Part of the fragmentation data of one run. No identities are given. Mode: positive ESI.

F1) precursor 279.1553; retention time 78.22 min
strong (>30%): 149.021 219.037 95.084 218.905 205.970
medium (5-30%): 123.115 206.972 121.099 123.079 109.099 261.214 236.999 201.043 261.134 137.094 135.115 261.160 243.207 135.077 223.973 207.970 182.989 237.044 116.967 137.130 151.110 119.083 134.977

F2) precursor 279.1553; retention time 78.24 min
strong (>30%): 261.249 205.164 219.088
medium (5-30%): 221.233 167.117 237.112 135.903 262.213 149.173 131.166 219.862 137.048 235.826 235.124 243.109 222.103 139.929 183.227
weak (<5%): 201.129 151.151 207.175 149.999

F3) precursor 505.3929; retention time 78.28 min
strong (>30%): 487.411 488.387 447.302 445.203
medium (5-30%): 496.753 446.086 395.335 428.382 443.446 462.785 460.497 476.402 167.059 449.545 429.322 471.385 412.214 371.385 421.823 448.276 299.350 470.387 461.214 137.087 372.423 379.325 469.268 353.209

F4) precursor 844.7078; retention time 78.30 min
strong (>30%): 184.115
medium (5-30%): 826.781 827.629 659.839 580.646 785.678 786.659
weak (<5%): 788.365 764.907 760.371 721.941 800.292 540.576 776.263 835.709 780.807 533.646

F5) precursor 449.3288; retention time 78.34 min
strong (>30%): 431.445 389.221 390.998
medium (5-30%): 291.114 432.404 393.016 419.258 407.103 390.187 290.361 406.154 178.927 308.321 403.364 365.052 150.946 371.321 413.398 433.308 405.243 373.201 141.088
weak (<5%): 333.718 440.709 307.166 167.057 353.370 368.929

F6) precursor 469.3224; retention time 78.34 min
strong (>30%): 469.321
medium (5-30%): 329.167 316.967 347.168
weak (<5%): 95.084 207.962 141.994 109.100 141.974 409.212 189.012 266.985 205.964 171.001 127.837 184.977 101.058 187.838 171.099 267.765 429.200 186.937 160.973 382.754 113.065

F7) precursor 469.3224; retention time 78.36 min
strong (>30%): 451.379 409.207 452.497
medium (5-30%): 329.168 359.141 411.179 427.360 434.420 410.378 330.202 381.351 437.280 367.060 281.325 179.071 235.139 344.098 353.358 156.835 389.374 325.760 423.374 397.203
weak (<5%): 337.259 456.055 433.283 185.111 295.263

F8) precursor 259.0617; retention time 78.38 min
strong (>30%): 241.049 199.003 242.011 217.113
medium (5-30%): 157.038 189.120 203.140 187.139 215.262 185.177 213.203 121.090 171.124 163.177 199.996 175.117 135.133 142.923 200.990 147.117 193.225 169.069 182.165 111.021 159.067
weak (<5%): 216.200 191.207 231.110

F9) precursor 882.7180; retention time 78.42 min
strong (>30%): 183.937 823.797
medium (5-30%): 822.620 599.418 797.840 616.541 600.594 863.977 614.618 626.461
weak (<5%): 864.765 824.739 570.907 846.988 839.414

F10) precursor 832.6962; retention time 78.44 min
strong (>30%): 183.990
medium (5-30%): 185.053 186.080 814.690 815.727 355.064 773.531
weak (<5%): 806.319 720.723 774.487 647.653 429.133 735.607

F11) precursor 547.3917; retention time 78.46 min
strong (>30%): 305.105 435.254 530.429
medium (5-30%): 529.419 323.135 487.258 489.230 417.209 539.130
weak (<5%): 471.253 503.352

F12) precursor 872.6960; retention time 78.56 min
strong (>30%): 184.021 855.764
medium (5-30%): 854.268 813.609 854.953 575.774 687.731 812.517 599.703 863.778 464.416 689.453 601.587 834.091
weak (<5%): 744.256 837.387 784.910 870.875 831.258 838.930 491.456 615.630 573.760 524.369 643.747 779.995 749.803 465.714

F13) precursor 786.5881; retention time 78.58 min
strong (>30%): 183.997
medium (5-30%): 768.596 727.868 769.509 726.743
weak (<5%): 395.392 593.917 487.922 743.648 688.930 532.514 777.997 675.583

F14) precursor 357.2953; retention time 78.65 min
strong (>30%): 245.172 339.183 115.060 297.104 357.292
medium (5-30%): 132.985 227.102 283.226 313.187 299.123 340.208 315.127 311.268 113.048 269.196 321.340
weak (<5%): 326.933 325.196 287.255 290.252 273.252 329.139 285.203 298.268 203.192

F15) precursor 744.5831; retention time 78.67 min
strong (>30%): 603.582 184.005
medium (5-30%): 744.594 726.421 727.462 684.560
weak (<5%): 685.712

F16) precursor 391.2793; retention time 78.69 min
strong (>30%): 279.117 148.988
medium (5-30%): 113.126 261.017 167.021 373.300 71.102
weak (<5%): 331.103

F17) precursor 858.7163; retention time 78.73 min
strong (>30%): 183.954
medium (5-30%): 841.539 184.965
weak (<5%): 840.614

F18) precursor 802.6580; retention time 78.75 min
strong (>30%): 183.985
medium (5-30%): 742.657 784.706
weak (<5%): 761.316 759.656

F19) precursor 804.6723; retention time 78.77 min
strong (>30%): 184.105
medium (5-30%): 591.481 786.519 787.433
weak (<5%): 185.056 761.733 744.448 745.548

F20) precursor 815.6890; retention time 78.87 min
strong (>30%): 184.001 797.771
medium (5-30%): 559.493 798.701 757.544 756.749 715.733 727.736 632.507 646.023 806.684 741.893 777.362 733.430 769.571 772.723 545.590 410.373 796.882 787.843
weak (<5%): 185.003 671.669 773.718 633.606 557.777 780.798 661.953 515.379

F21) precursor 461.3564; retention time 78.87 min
strong (>30%): 222.973 149.021 223.975
medium (5-30%): 224.975 137.999 179.025 95.085 109.100 123.116 205.971
weak (<5%): 97.100 135.077 121.099 138.983 459.184 403.207

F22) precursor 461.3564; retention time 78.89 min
strong (>30%): 443.355 403.235 289.133 303.229 401.203 444.408 452.408 141.096 373.150
medium (5-30%): 155.201 453.303 429.394 426.302 418.299 404.981 321.309 307.160 85.071 402.174 433.386 377.245 417.263 385.432 384.254 235.185 369.346 261.093 99.123

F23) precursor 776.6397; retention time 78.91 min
strong (>30%): 184.082
medium (5-30%): 733.743 758.675 185.163 759.636 591.405 716.711 635.657 562.609 538.418 392.380 653.889 748.507 740.384 673.662
weak (<5%): 741.956 732.841 422.315 692.836 474.546 642.071 652.720 298.673 753.616 520.304 744.670 561.258 698.440

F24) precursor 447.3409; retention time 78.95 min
strong (>30%): 289.061 141.045
medium (5-30%): 307.234 429.512 99.118 389.107 387.263
weak (<5%): 148.997 430.356

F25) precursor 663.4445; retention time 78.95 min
strong (>30%): 495.259 551.320
medium (5-30%): 607.381 439.197

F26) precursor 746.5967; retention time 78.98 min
strong (>30%): 184.020
medium (5-30%): 605.596 547.322 729.590
weak (<5%): 703.374 728.922 728.159

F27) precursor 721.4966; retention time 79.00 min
strong (>30%): 183.981 703.498
medium (5-30%): 661.299 704.454 185.022 677.333 663.373 685.604 662.101 712.679 702.659
weak (<5%): 678.891 694.085 521.607 465.119 337.095 439.291 594.559

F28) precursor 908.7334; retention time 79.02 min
strong (>30%): 849.656 848.591
medium (5-30%): 184.024 607.640 907.179 890.168 785.689 627.573 850.533 872.157 626.416 625.596 891.059 663.812 876.914 723.613 823.496 824.206 895.234 341.121
weak (<5%): 891.734 725.633 802.483 652.539 852.706 703.717 599.462 796.704

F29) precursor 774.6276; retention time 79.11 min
strong (>30%): 183.999
medium (5-30%): 731.553 716.391 756.625
weak (<5%): 633.637 757.657

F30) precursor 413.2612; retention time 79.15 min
strong (>30%): 301.175 395.306
medium (5-30%): 353.180 355.227 269.289 396.398 255.162 367.404 273.213 371.118 171.050 377.286 369.199 281.177 370.236
weak (<5%): 295.087 339.244 313.168 381.400 185.079 195.235 340.126 283.152 349.894

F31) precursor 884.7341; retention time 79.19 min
strong (>30%): 183.979
medium (5-30%): 824.791 867.050 825.705 799.624 866.336
weak (<5%): 826.806 628.406 592.576

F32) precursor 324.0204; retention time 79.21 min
strong (>30%): 263.978 264.966
medium (5-30%): 306.363 305.684 282.081
weak (<5%): 267.241

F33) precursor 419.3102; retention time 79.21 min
strong (>30%): 149.021
medium (5-30%): 360.834 135.078 205.964 361.171 95.084 222.973 117.068 109.099 318.963 123.078 275.970 401.263 123.114 416.461 190.927
weak (<5%): 413.176 339.974 135.906

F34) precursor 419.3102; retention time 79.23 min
strong (>30%): 275.105 127.104 401.301
medium (5-30%): 293.201 419.305 359.008 402.220 149.009 361.158
weak (<5%): 378.170 363.144 360.114 383.352 357.331 331.387 297.241 345.298

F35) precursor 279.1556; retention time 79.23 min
strong (>30%): 149.021 201.043 219.039 95.084 207.971 205.971 222.974 206.970 218.905 121.100 261.159
medium (5-30%): 109.100 123.079 107.084 116.966 137.094 224.974 123.115 261.212 149.130 221.002 236.998 235.999 135.115 261.128 182.989 223.975 123.090

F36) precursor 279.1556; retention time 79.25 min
strong (>30%): 261.266 205.065 219.175 149.076
medium (5-30%): 262.207 221.176 167.102 189.176 243.199 207.163 235.207 215.166 159.037 141.090
weak (<5%): 237.125 236.154 223.278 164.160

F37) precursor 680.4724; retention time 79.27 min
strong (>30%): 662.449 663.533 624.440
medium (5-30%): 621.534 620.345 622.317 522.206 421.405 595.227 637.559 671.691 623.170 636.494 578.382 534.488 567.430
weak (<5%): 495.449 650.048 625.783 272.217 583.371 564.517 530.370 470.314 603.228 604.473 615.665 174.984

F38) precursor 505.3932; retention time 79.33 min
strong (>30%): 487.423 488.247
medium (5-30%): 447.188 445.182 446.071 411.325 496.797 181.092 459.491 429.141 464.232 347.065 449.452 275.141 463.182 447.990 319.377 417.223
weak (<5%): 442.132 243.068 389.280 469.730 497.461 407.422 462.072 346.042 374.206 443.166

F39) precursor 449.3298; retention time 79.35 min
strong (>30%): 431.342 389.140 391.016
medium (5-30%): 406.097 407.050 290.313 432.284 408.153 193.046 390.162 179.024 417.211 291.126 141.154 367.275 421.402 432.918 387.670 405.264 247.129 319.200 363.094 365.333 347.226 403.497
weak (<5%): 353.178 413.145 308.131

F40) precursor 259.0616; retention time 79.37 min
strong (>30%): 241.144 242.167 217.085 240.275 199.190 147.090
medium (5-30%): 227.111 159.070 231.187 185.100 90.093 121.044 163.189 213.238 151.114 203.120 201.115 123.094 105.020 187.200 195.091 200.016 161.121 134.030 170.032 157.074 175.089 184.054

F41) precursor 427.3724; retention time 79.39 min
strong (>30%): 111.042 129.053 101.058
medium (5-30%): 185.114 312.919 147.063 203.125 269.208 300.950
weak (<5%): 330.956 207.966 234.109 123.079 308.921 123.115 95.083

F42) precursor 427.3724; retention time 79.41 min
strong (>30%): 269.182
medium (5-30%): 287.242 409.293 129.000 367.035 315.273 410.204 369.182
weak (<5%): 111.058 185.147

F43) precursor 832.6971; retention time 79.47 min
strong (>30%): 184.004
medium (5-30%): 184.984 814.993 355.104 186.007
weak (<5%): 773.629 789.754 735.762

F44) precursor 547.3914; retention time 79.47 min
strong (>30%): 305.134
medium (5-30%): 193.010 133.084 263.015
weak (<5%): 467.208 165.089 109.100

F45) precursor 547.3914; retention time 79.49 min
strong (>30%): 305.084 435.150 530.384
medium (5-30%): 323.081 529.328 487.221 417.254 489.263
weak (<5%): 488.384 503.437

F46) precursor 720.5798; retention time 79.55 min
strong (>30%): 184.008
medium (5-30%): 702.534 660.402 703.513 701.690
weak (<5%): 579.587 657.424 580.478 663.103 662.182 635.211

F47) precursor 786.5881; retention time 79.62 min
strong (>30%): 184.010
medium (5-30%): 768.764 768.008 726.356 743.683 522.514 580.429
weak (<5%): 506.509 607.929 395.333 710.546 504.751 736.496

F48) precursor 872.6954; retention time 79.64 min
strong (>30%): 184.030 855.793
medium (5-30%): 855.117 812.374 464.476 184.979 687.776 854.033 492.347 813.718 861.297 814.720 837.639 490.549 573.547 689.736 577.652 630.659 599.653 602.388
weak (<5%): 828.435 844.870 763.117 702.804 601.538 749.681 491.709 520.466

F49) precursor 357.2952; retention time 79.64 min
strong (>30%): 115.037
medium (5-30%): 287.002 224.977 314.922 109.100 272.910 266.996 296.915 95.084 285.001 116.966 332.933 123.115 315.172 339.256 226.164 273.975 172.031 209.074 315.005 145.028 223.994 179.020 91.929 100.029 99.897

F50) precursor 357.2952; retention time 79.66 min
strong (>30%): 245.237 339.242 297.008 115.032 340.275
medium (5-30%): 133.008 227.220 315.238 269.169 327.156 243.215 257.080 265.241 314.177 261.154 299.223 255.250 137.106 316.037 143.005 329.261
weak (<5%): 183.087 342.297 201.159 303.295 225.077 325.249 253.236

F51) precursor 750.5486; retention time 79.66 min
strong (>30%): 184.070
medium (5-30%): 185.074 400.991 186.075 316.898 399.991 398.989
weak (<5%): 124.998 314.897 315.898

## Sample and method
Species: Homo sapiens
Acquired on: LTQ Orbitrap Velos
Preparation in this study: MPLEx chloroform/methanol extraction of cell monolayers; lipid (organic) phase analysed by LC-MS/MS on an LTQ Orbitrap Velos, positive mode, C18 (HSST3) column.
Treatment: mock infection
Method: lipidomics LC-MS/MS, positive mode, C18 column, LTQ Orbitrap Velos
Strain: Calu-3
Time: 12 h
Material: cultured lung cells, lipid extract
Extract: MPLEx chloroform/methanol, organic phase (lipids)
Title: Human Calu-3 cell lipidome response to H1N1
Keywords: omics, lipidomics, H7N9
